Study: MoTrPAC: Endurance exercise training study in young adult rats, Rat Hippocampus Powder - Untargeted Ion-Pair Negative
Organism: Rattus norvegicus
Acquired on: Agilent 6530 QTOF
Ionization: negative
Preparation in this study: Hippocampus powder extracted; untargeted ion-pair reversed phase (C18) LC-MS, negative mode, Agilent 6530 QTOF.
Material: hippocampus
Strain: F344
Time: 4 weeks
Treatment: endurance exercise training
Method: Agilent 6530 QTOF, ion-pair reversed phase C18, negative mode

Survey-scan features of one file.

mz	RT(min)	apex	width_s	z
1101.708	15.45	2.1e3	5	1
747.344	15.45	2.0e3	10	-
1084.618	15.45	1.5e3	7	-
835.295	15.45	1.4e3	7	-
1071.681	15.45	1.4e3	6	1
715.364	15.45	1.3e3	8	1
1169.599	15.45	1.2e3	5	-
748.549	15.45	9.4e2	14	1
630.376	15.47	2.3e3	9	1
506.327	15.47	1.8e3	6	-
832.515	15.47	1.3e3	6	-
395.248	15.47	1.0e3	5	-
457.400	15.47	9.7e2	5	-
696.372	15.47	9.1e2	7	-
1178.178	15.48	4.3e3	10	1
677.453	15.48	3.9e3	4	1
822.568	15.48	3.7e3	8	1
633.353	15.48	2.9e3	8	1
933.555	15.48	1.9e3	6	1
253.218	15.48	1.6e3	8	-
822.439	15.48	1.5e3	6	-
774.566	15.48	1.3e3	8	1
930.578	15.48	1.3e3	7	-
566.346	15.48	1.3e3	5	-
682.373	15.48	1.3e3	6	-
1120.669	15.48	1.3e3	6	1
335.220	15.48	1.2e3	7	-
1049.499	15.48	1.0e3	9	1
655.472	15.50	2.7e3	5	-
491.239	15.50	2.7e3	5	-
494.213	15.50	2.4e3	7	-
821.437	15.50	1.7e3	5	-
681.372	15.50	1.6e3	8	-
984.153	15.50	1.4e3	5	-
947.520	15.50	1.0e3	9	-
509.144	15.50	9.7e2	6	-
576.216	15.50	9.0e2	7	-
939.231	15.52	2.6e3	5	-
678.399	15.52	1.6e3	14	-
704.409	15.52	1.3e3	15	-
725.390	15.52	1.1e3	6	-
692.416	15.52	9.8e2	5	-
964.520	15.52	9.6e2	17	-
854.255	15.53	3.6e3	5	-
769.275	15.53	3.4e3	6	-
725.325	15.53	2.6e3	6	-
681.322	15.53	2.5e3	6	-
608.322	15.53	2.0e3	6	-
1024.208	15.53	1.7e3	5	-
1109.187	15.53	1.7e3	5	-
338.195	15.53	1.6e3	6	-
439.275	15.53	1.6e3	4	-
654.367	15.53	1.4e3	7	-
489.276	15.53	9.1e2	4	-
579.439	15.55	1.8e3	6	-
707.391	15.55	1.7e3	12	-
483.300	15.55	1.4e3	9	-
743.446	15.55	1.2e3	5	-
738.430	15.55	1.2e3	4	-
826.479	15.55	1.0e3	14	-
994.531	15.55	1.0e3	6	1
926.538	15.55	9.5e2	8	-
521.261	15.57	3.2e3	6	1
691.216	15.57	2.9e3	5	-
606.238	15.57	2.3e3	7	-
909.557	15.57	2.0e3	6	1
776.193	15.57	2.0e3	7	-
883.545	15.57	1.7e3	8	-
946.148	15.57	1.7e3	5	-
518.286	15.57	1.2e3	6	-
1116.101	15.57	1.1e3	6	-
696.377	15.57	1.1e3	7	-
698.389	15.57	9.0e2	9	-
549.243	15.58	3.7e3	7	1
799.412	15.58	3.6e3	7	-
558.260	15.58	3.4e3	6	-
558.166	15.58	2.6e3	7	1
637.195	15.58	2.0e3	8	-
793.461	15.58	1.6e3	5	-
884.390	15.58	1.6e3	5	-
861.173	15.58	1.3e3	6	-
726.394	15.58	1.2e3	8	1
1031.127	15.58	1.1e3	4	-
728.121	15.58	1.1e3	5	-
555.191	15.60	3.4e3	8	1
796.437	15.60	3.4e3	7	1
631.255	15.60	3.2e3	8	-
485.145	15.60	3.0e3	8	1
1040.655	15.60	2.3e3	6	1
716.235	15.60	2.3e3	7	-
1037.678	15.60	2.2e3	5	1
762.503	15.60	2.1e3	5	1
634.220	15.60	2.1e3	6	-
881.416	15.60	1.9e3	5	-
640.168	15.60	1.9e3	5	-
886.193	15.60	1.4e3	6	-
643.143	15.60	1.4e3	7	-
782.568	15.60	1.2e3	4	1
643.235	15.60	1.1e3	5	-
921.516	15.60	9.6e2	9	-
718.423	15.60	9.6e2	8	-
723.406	15.60	9.5e2	8	-
1049.842	15.60	9.1e2	6	-
609.277	15.62	4.3e3	7	1
390.268	15.62	2.7e3	6	-
971.865	15.62	1.9e3	8	1
801.216	15.62	1.7e3	6	-
541.327	15.62	1.6e3	9	-
130.944	15.62	1.3e3	23	-
1056.148	15.62	1.2e3	6	-
339.202	15.62	1.1e3	19	-
538.350	15.62	1.1e3	7	-
1050.847	15.62	1.0e3	8	-
511.305	15.63	3.5e3	6	1
873.503	15.63	1.8e3	8	1
471.262	15.63	1.4e3	11	-
971.172	15.63	1.4e3	5	-
939.524	15.63	1.4e3	23	-
868.561	15.63	1.3e3	40	-
520.311	15.63	1.1e3	9	-
402.297	15.63	9.3e2	38	-
572.331	15.65	1.7e3	7	-
870.526	15.65	1.2e3	5	-
561.358	15.65	9.3e2	12	-
812.582	15.65	9.3e2	6	-
723.370	15.65	8.9e2	8	-
361.236	15.67	2.5e3	6	-
1117.545	15.67	2.5e3	6	1
714.259	15.67	1.6e3	10	-
526.301	15.67	1.5e3	7	-
699.388	15.67	1.2e3	8	-
882.616	15.67	1.2e3	10	-
1068.624	15.67	9.7e2	7	-
739.417	15.67	9.4e2	9	-
1142.120	15.68	4.2e3	8	1
947.586	15.68	3.5e3	5	1
629.281	15.68	3.3e3	7	1
1032.563	15.68	3.2e3	5	1
605.457	15.68	2.5e3	4	1
626.307	15.68	2.3e3	9	-
711.282	15.68	1.8e3	6	-
443.240	15.68	1.0e3	5	-
660.359	15.68	9.9e2	9	-
636.381	15.68	9.5e2	6	-
279.234	15.70	4.2e3	5	-
571.336	15.70	3.3e3	7	1
634.338	15.70	3.0e3	7	1
568.357	15.70	2.7e3	9	-
364.211	15.70	2.0e3	6	-
923.523	15.70	1.7e3	16	-
719.315	15.70	1.3e3	7	-
826.273	15.70	1.2e3	12	-
963.521	15.70	1.1e3	32	-
564.367	15.72	2.7e3	7	-
998.166	15.72	1.5e3	4	-
911.251	15.72	9.7e2	7	-
438.297	15.73	1.6e3	7	-
902.533	15.73	9.3e2	27	-
652.378	15.73	8.9e2	12	-
923.529	15.75	1.4e3	9	1
947.524	15.75	1.1e3	18	1
921.507	15.75	1.0e3	19	-
674.402	15.77	9.0e2	8	-
480.310	15.78	3.8e3	7	-
627.433	15.78	2.0e3	6	-
769.432	15.78	1.1e3	6	-
920.548	15.78	9.9e2	22	-
650.262	15.78	9.3e2	4	-
543.341	15.80	4.1e3	7	1
656.832	15.80	4.1e3	89	-
805.440	15.80	2.9e3	5	1
540.366	15.80	2.8e3	6	1
912.484	15.80	1.1e3	18	-
949.530	15.80	1.1e3	13	1
670.331	15.82	3.8e3	6	-
755.307	15.82	2.8e3	6	-
952.402	15.82	2.6e3	8	1
905.515	15.82	1.3e3	31	-
771.443	15.82	1.3e3	9	-
929.512	15.82	1.0e3	14	-
932.530	15.82	9.2e2	18	-
840.284	15.83	3.0e3	9	-
925.263	15.83	2.4e3	7	1
464.312	15.83	2.4e3	8	1
1010.237	15.83	1.9e3	7	1
1095.214	15.83	1.7e3	7	-
798.276	15.83	9.7e2	11	-
494.328	15.85	1.8e3	26	-
396.145	15.85	1.0e3	9	-
634.272	15.85	9.7e2	7	-
566.100	15.85	9.1e2	21	-
596.357	15.87	2.5e3	10	1
525.294	15.87	1.3e3	10	-
1054.351	15.87	1.1e3	8	-
329.249	15.88	2.1e3	5	-
701.400	15.90	3.0e3	8	1
610.372	15.90	2.2e3	8	-
877.501	15.90	2.0e3	7	1
1032.368	15.90	2.0e3	8	1
566.381	15.90	1.8e3	8	1
698.423	15.90	1.3e3	8	-
546.317	15.90	1.2e3	16	-
951.547	15.90	9.2e2	27	-
821.033	15.90	9.0e2	16	-
569.357	15.92	3.0e3	10	-
800.395	15.92	1.4e3	8	-
885.369	15.92	1.1e3	6	-
414.227	15.92	1.1e3	4	-
747.420	15.92	9.0e2	7	-
900.514	15.93	9.9e2	10	-
654.339	15.93	9.1e2	8	-
712.439	15.95	2.2e3	8	-
305.249	15.95	1.7e3	6	-
882.612	15.95	1.1e3	37	-
906.519	15.95	9.4e2	30	-
552.352	15.97	2.8e3	6	1
1012.183	15.97	9.5e2	4	-
399.324	15.97	9.2e2	22	-
496.306	15.97	9.1e2	25	-
990.175	15.98	3.9e3	7	1
1075.153	15.98	3.0e3	8	1
961.622	15.98	1.4e3	5	-
543.304	15.98	1.2e3	9	-
283.265	15.98	1.2e3	13	-
789.443	15.98	1.2e3	6	-
499.360	15.98	1.1e3	8	-
835.549	15.98	1.1e3	5	-
1160.128	16.00	2.1e3	9	1
574.332	16.00	1.8e3	8	-
647.294	16.00	1.3e3	8	1
1003.672	16.02	3.5e3	6	1
1088.649	16.02	2.0e3	6	1
1173.627	16.02	1.4e3	7	1
644.315	16.02	1.4e3	5	1
415.308	16.02	1.3e3	7	-
491.323	16.02	9.4e2	32	-
143.992	16.03	1.4e3	10	-
933.541	16.03	1.1e3	11	-
898.506	16.03	1.1e3	27	1
790.450	16.03	1.0e3	6	-
568.315	16.03	1.0e3	9	-
834.530	16.03	9.3e2	8	-
338.239	16.05	2.7e3	9	-
752.332	16.05	1.9e3	11	-
1105.739	16.05	1.2e3	6	1
1051.517	16.05	1.2e3	12	1
922.288	16.05	1.1e3	7	-
834.334	16.05	1.0e3	11	-
863.573	16.07	2.9e3	7	1
749.358	16.07	1.6e3	8	1
948.554	16.07	1.6e3	7	1
508.340	16.07	1.6e3	12	-
945.577	16.07	1.4e3	7	1
746.383	16.07	9.5e2	9	-
848.543	16.07	9.4e2	10	-
860.599	16.08	3.3e3	7	1
501.243	16.08	2.8e3	8	-
425.188	16.08	2.7e3	8	-
506.326	16.08	2.4e3	6	1
811.677	16.08	2.1e3	6	1
923.864	16.08	1.4e3	9	1
437.144	16.08	1.3e3	8	-
837.309	16.08	1.3e3	12	-
583.247	16.08	1.2e3	6	-
589.195	16.08	1.1e3	7	-
504.216	16.10	3.4e3	8	1
618.432	16.10	3.2e3	7	1
586.221	16.10	2.3e3	8	-
507.191	16.10	2.2e3	7	-
700.434	16.10	1.4e3	7	-
586.528	16.10	1.4e3	8	-
510.167	16.10	1.0e3	6	-
697.461	16.10	9.0e2	5	-
608.393	16.13	3.4e3	8	1
781.323	16.13	1.3e3	6	-
559.471	16.15	3.9e3	7	1
696.345	16.15	2.2e3	9	1
805.619	16.15	2.1e3	10	-
866.299	16.15	1.7e3	8	-
931.528	16.15	1.6e3	72	-
951.276	16.15	1.2e3	8	1
537.488	16.17	3.4e3	6	1
904.554	16.17	1.6e3	11	1
868.567	16.17	1.2e3	9	-
732.452	16.17	1.1e3	9	-
609.486	16.17	1.1e3	6	-
644.448	16.17	1.1e3	5	-
641.472	16.17	1.1e3	8	-
1036.256	16.17	9.8e2	6	-
528.474	16.18	1.0e3	12	-
804.615	16.20	3.1e3	10	-
907.531	16.20	2.8e3	8	-
530.232	16.20	2.5e3	7	1
670.463	16.20	2.4e3	8	1
669.459	16.20	1.4e3	7	-
886.606	16.20	1.1e3	8	-
992.506	16.20	1.0e3	9	-
1124.206	16.20	9.5e2	39	-
615.211	16.20	9.5e2	7	-
635.502	16.22	4.2e3	6	1
416.242	16.22	3.2e3	7	-
413.268	16.22	3.2e3	6	-
611.543	16.22	1.7e3	11	1
1122.997	16.22	1.5e3	56	-
720.480	16.22	9.1e2	5	-
667.489	16.23	2.7e3	7	1
451.205	16.23	2.6e3	8	1
527.260	16.23	2.1e3	8	-
463.160	16.23	1.9e3	7	-
612.236	16.23	1.3e3	7	-
889.726	16.23	1.3e3	4	-
533.207	16.25	2.3e3	7	-
1038.019	16.25	1.7e3	66	1
852.501	16.25	1.2e3	7	-
949.536	16.25	9.8e2	18	3
231.943	16.27	1.6e3	18	-
828.505	16.27	9.6e2	48	-
761.415	16.28	9.3e2	7	-
719.247	16.30	3.5e3	8	1
974.179	16.30	2.0e3	8	1
130.944	16.30	1.1e3	7	-
923.555	16.30	1.0e3	8	-
804.224	16.31	2.9e3	7	1
807.617	16.31	1.2e3	18	-
634.270	16.33	4.0e3	7	1
889.202	16.33	2.9e3	8	1
1059.159	16.33	2.4e3	7	1
1144.135	16.33	2.3e3	7	1
631.296	16.33	1.1e3	6	-
884.605	16.33	9.5e2	7	-
546.318	16.35	1.7e3	10	-
810.494	16.35	9.5e2	41	-
882.514	16.36	9.9e2	30	-
1168.699	16.38	1.0e3	28	-
481.123	16.38	9.9e2	33	-
629.448	16.40	1.2e3	7	-
913.515	16.40	9.5e2	16	-
486.876	16.41	2.0e3	21	-
1049.014	16.41	1.6e3	7	2
569.357	16.41	1.6e3	6	1
492.320	16.41	1.5e3	13	-
467.287	16.41	1.2e3	9	-
444.315	16.41	1.2e3	9	-
729.590	16.41	1.1e3	5	-
963.545	16.41	1.0e3	15	-
889.524	16.43	1.8e3	12	-
445.371	16.43	1.0e3	4	-
931.522	16.45	1.4e3	7	1
974.498	16.45	1.0e3	16	-
506.243	16.45	8.9e2	6	-
316.921	16.46	1.9e3	28	-
953.041	16.46	1.9e3	18	-
766.557	16.46	1.1e3	5	-
890.526	16.48	1.6e3	13	-
914.585	16.48	1.5e3	12	-
934.536	16.48	1.2e3	17	1
496.322	16.48	1.0e3	7	-
859.510	16.48	1.0e3	31	-
880.515	16.50	1.4e3	11	-
469.029	16.50	1.3e3	8	-
913.576	16.50	1.3e3	9	-
929.113	16.50	1.0e3	17	-
861.503	16.53	3.0e3	7	1
580.343	16.53	1.4e3	4	-
491.327	16.53	1.1e3	21	-
1115.500	16.55	2.4e3	10	2
1094.515	16.55	1.7e3	8	2
1083.025	16.56	3.6e3	9	2
1136.502	16.56	1.1e3	8	2
992.515	16.56	9.4e2	23	-
568.316	16.56	9.1e2	29	-
1157.985	16.58	1.6e3	9	2
942.585	16.58	1.0e3	15	-
572.314	16.58	9.8e2	23	-
851.541	16.58	9.2e2	13	-
1094.015	16.60	1.3e3	12	-
937.574	16.60	1.2e3	8	-
884.607	16.60	1.2e3	11	-
963.530	16.60	1.0e3	12	-
870.566	16.61	1.1e3	22	-
805.570	16.61	1.0e3	14	-
935.557	16.63	1.2e3	14	-
1076.499	16.63	1.2e3	40	-
459.328	16.63	1.1e3	8	-
527.311	16.63	1.1e3	8	-
849.592	16.63	1.1e3	11	-
763.591	16.63	1.1e3	12	-
748.482	16.65	1.4e3	11	1
824.472	16.65	9.9e2	14	-
826.488	16.66	1.5e3	26	-
905.561	16.68	9.6e2	8	-
794.585	16.70	2.1e3	17	-
878.560	16.70	1.5e3	23	-
836.510	16.71	1.1e3	13	-
891.538	16.73	2.0e3	22	1
1104.467	16.73	1.2e3	20	1
957.549	16.73	1.1e3	19	-
890.536	16.73	1.0e3	9	-
469.032	16.73	9.8e2	13	-
835.515	16.73	9.7e2	16	-
